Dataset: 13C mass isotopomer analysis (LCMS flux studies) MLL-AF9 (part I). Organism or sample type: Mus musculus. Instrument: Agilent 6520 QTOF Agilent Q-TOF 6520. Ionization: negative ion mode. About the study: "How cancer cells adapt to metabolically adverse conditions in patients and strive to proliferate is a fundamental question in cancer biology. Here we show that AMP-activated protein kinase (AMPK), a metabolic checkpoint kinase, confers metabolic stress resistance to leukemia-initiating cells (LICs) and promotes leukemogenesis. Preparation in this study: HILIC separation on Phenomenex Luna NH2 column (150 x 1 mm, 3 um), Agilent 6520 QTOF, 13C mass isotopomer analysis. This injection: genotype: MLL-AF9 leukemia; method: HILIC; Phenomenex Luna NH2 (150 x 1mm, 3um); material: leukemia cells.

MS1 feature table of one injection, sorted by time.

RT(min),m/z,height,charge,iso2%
8.42,89.024,2.4e3,-,-
8.42,192.997,2.1e3,-,-
8.42,271.096,1.8e3,-,-
8.42,702.537,1.7e3,-,-
8.42,650.460,1.7e3,1,57
8.42,627.541,1.4e3,-,-
8.44,327.028,3.2e3,-,-
8.44,114.024,2.5e3,-,-
8.44,832.600,1.4e3,-,-
8.46,919.525,1.3e3,-,-
8.47,225.084,1.9e3,-,-
8.47,631.504,1.3e3,-,-
8.49,599.225,1.5e3,-,-
8.51,288.985,3.0e3,-,-
8.52,658.573,2.1e3,-,-
8.52,405.071,1.9e3,-,-
8.54,821.552,4.2e3,-,-
8.54,189.045,2.8e3,-,-
8.54,225.088,2.2e3,-,-
8.54,728.553,1.8e3,-,-
8.54,339.063,1.5e3,-,-
8.54,687.609,1.4e3,-,-
8.54,817.588,1.2e3,-,-
8.59,327.032,2.9e3,-,-
8.59,822.591,2.4e3,-,-
8.59,786.522,1.5e3,-,-
8.61,762.544,1.7e3,-,-
8.61,201.086,1.4e3,-,-
8.62,872.576,1.7e3,-,-
8.64,249.032,4.6e3,-,-
8.64,785.516,4.3e3,-,-
8.64,677.541,1.6e3,-,-
8.64,171.038,1.6e3,-,-
8.64,331.099,1.3e3,-,-
8.66,244.130,1.6e3,-,-
8.67,181.045,3.3e3,-,-
8.67,272.124,1.6e3,-,-
8.67,517.147,1.2e3,-,-
8.69,399.051,2.9e3,-,-
8.69,252.087,1.2e3,-,-
8.71,822.562,2.7e3,-,-
8.71,829.603,1.8e3,-,-
8.71,713.186,1.6e3,-,-
8.71,466.144,1.3e3,-,-
8.72,849.648,2.9e3,-,-
8.74,599.233,1.8e3,-,-
8.76,822.633,1.7e3,1,-
8.77,272.120,1.5e3,-,-
8.79,261.056,1.4e3,-,-
8.81,302.054,3.3e3,-,-
8.81,849.629,2.8e3,-,-
8.82,190.071,2.4e3,-,-
8.84,437.266,3.9e3,1,-
8.84,329.088,2.3e3,-,-
8.84,889.598,2.2e3,1,-
8.84,227.065,1.5e3,-,-
8.84,371.071,1.5e3,-,-
8.86,313.112,3.9e3,-,-
8.86,218.993,3.2e3,-,-
8.86,582.257,1.8e3,-,-
8.86,289.058,1.8e3,-,-
8.86,850.632,1.6e3,-,-
8.87,822.591,2.3e3,-,-
8.87,144.029,2.1e3,-,-
8.87,197.807,1.4e3,-,-
8.89,728.555,2.1e3,1,-
8.89,546.280,1.6e3,-,-
8.89,510.313,1.6e3,-,-
8.91,116.034,1.4e3,-,-
8.92,365.135,4.6e3,1,-
8.92,677.545,1.3e3,-,-
8.94,160.060,4.2e3,-,-
8.94,126.018,3.3e3,-,-
8.94,465.146,2.9e3,-,-
8.94,129.090,1.7e3,-,-
8.94,272.120,1.3e3,-,-
8.96,189.040,2.2e3,-,-
8.96,445.225,1.8e3,-,-
8.96,204.022,1.2e3,-,-
8.97,172.061,5.6e3,-,-
8.97,144.031,2.3e3,-,-
8.97,235.180,1.6e3,-,-
8.97,790.558,1.5e3,-,-
8.99,522.283,3.3e3,1,-
8.99,850.651,1.4e3,1,-
9.01,805.568,3.5e3,-,-
9.01,796.539,2.0e3,-,-
9.01,339.034,1.2e3,-,-
9.02,212.023,4.1e3,-,-
9.02,830.592,1.5e3,-,-
9.02,538.311,1.5e3,-,-
9.02,466.125,1.4e3,-,-
9.02,254.081,1.4e3,-,-
9.02,215.032,1.3e3,-,-
9.04,515.151,2.3e3,1,42
9.04,850.551,1.2e3,-,-
9.06,522.109,2.6e3,-,-
9.07,203.101,3.2e3,-,-
9.07,326.035,2.1e3,-,-
9.07,225.086,1.5e3,-,-
9.07,767.556,1.5e3,-,-
9.07,321.080,1.5e3,-,-
9.07,670.608,1.4e3,1,-
9.09,274.172,1.2e3,-,-
9.11,820.632,3.9e3,-,-
9.11,849.633,3.0e3,-,-
9.11,321.076,1.3e3,-,-
9.11,288.069,1.3e3,-,-
9.12,199.070,1.9e3,-,-
9.12,391.286,1.7e3,-,-
9.12,782.547,1.7e3,-,-
9.12,676.470,1.7e3,-,-
9.12,816.565,1.2e3,-,-
9.14,249.031,5.0e3,-,-
9.14,443.231,2.1e3,-,-
9.14,807.563,2.1e3,-,-
9.14,520.265,2.0e3,-,-
9.14,840.404,1.4e3,-,-
9.14,678.466,1.3e3,-,-
9.16,765.542,4.7e3,-,-
9.16,581.072,1.9e3,1,-
9.17,322.076,4.1e3,-,-
9.17,846.650,2.4e3,-,-
9.17,741.525,2.0e3,-,-
9.17,660.537,1.7e3,-,-
9.17,711.318,1.6e3,-,-
9.17,515.277,1.2e3,-,-
9.19,806.564,4.3e3,-,-
9.19,762.563,3.9e3,-,-
9.19,675.489,2.2e3,-,-
9.19,130.992,1.6e3,-,-
9.21,633.490,2.3e3,-,-
9.21,330.083,1.4e3,-,-
9.21,400.050,1.2e3,-,-
9.22,822.606,2.7e3,-,-
9.22,171.137,2.2e3,-,-
9.22,631.502,1.4e3,-,-
9.22,331.102,1.4e3,-,-
9.22,215.030,1.4e3,-,-
9.22,773.153,1.2e3,-,-
9.24,821.634,2.6e3,-,-
9.26,289.060,1.9e3,-,-
9.26,406.157,1.8e3,-,-
9.26,314.135,1.6e3,-,-
9.26,699.495,1.4e3,-,-
9.27,850.630,1.7e3,-,-
9.27,121.029,1.2e3,-,-
9.29,868.408,2.2e3,-,-
9.29,445.224,1.3e3,-,-
9.29,152.995,1.3e3,-,-
9.29,801.563,1.2e3,-,-
9.29,389.127,1.2e3,-,-
9.31,849.644,3.6e3,1,-
9.31,330.079,1.3e3,-,-
9.32,689.495,2.9e3,-,-
9.32,840.402,1.6e3,-,-
9.32,388.129,1.3e3,-,-
9.32,808.549,1.3e3,-,-
9.34,796.543,2.0e3,-,-
9.34,864.561,1.4e3,-,-
9.34,185.994,1.3e3,-,-
9.34,331.107,1.3e3,-,-
9.34,291.095,1.3e3,-,-
9.36,580.079,1.5e3,-,-
9.36,523.109,1.3e3,-,-
9.37,401.049,1.7e3,-,-
9.37,697.174,1.3e3,-,-
9.39,130.043,3.4e3,-,-
9.41,654.556,1.2e3,-,-
9.42,839.401,4.6e3,-,-
9.42,571.496,2.0e3,-,-
9.42,773.527,1.6e3,-,-
9.42,329.090,1.4e3,-,-
9.44,465.149,2.9e3,-,-
9.44,134.060,2.8e3,-,-
9.44,230.113,1.5e3,-,-
9.44,229.082,1.3e3,-,-
9.44,248.044,1.2e3,-,-
9.46,119.035,4.8e3,-,-
9.46,215.032,1.2e3,-,-
9.47,326.036,1.9e3,-,-
9.47,225.083,1.5e3,-,-
9.47,304.063,1.3e3,-,-
9.49,871.686,2.4e3,-,-
9.51,847.644,5.8e3,-,-
9.51,189.004,5.3e3,-,-
9.51,176.051,1.8e3,-,-
9.51,767.550,1.3e3,-,-
9.52,285.098,2.6e3,-,-
9.52,191.001,1.9e3,-,-
9.52,509.227,1.5e3,1,-
9.54,445.130,2.2e3,-,-
9.56,747.514,5.1e3,-,-
9.56,389.118,1.4e3,-,-
9.57,176.052,2.3e3,-,-
9.57,850.644,2.1e3,-,-
9.59,95.024,3.6e3,-,-
9.59,164.037,3.4e3,-,-
9.59,70.030,3.1e3,-,-
9.59,509.223,1.5e3,1,-
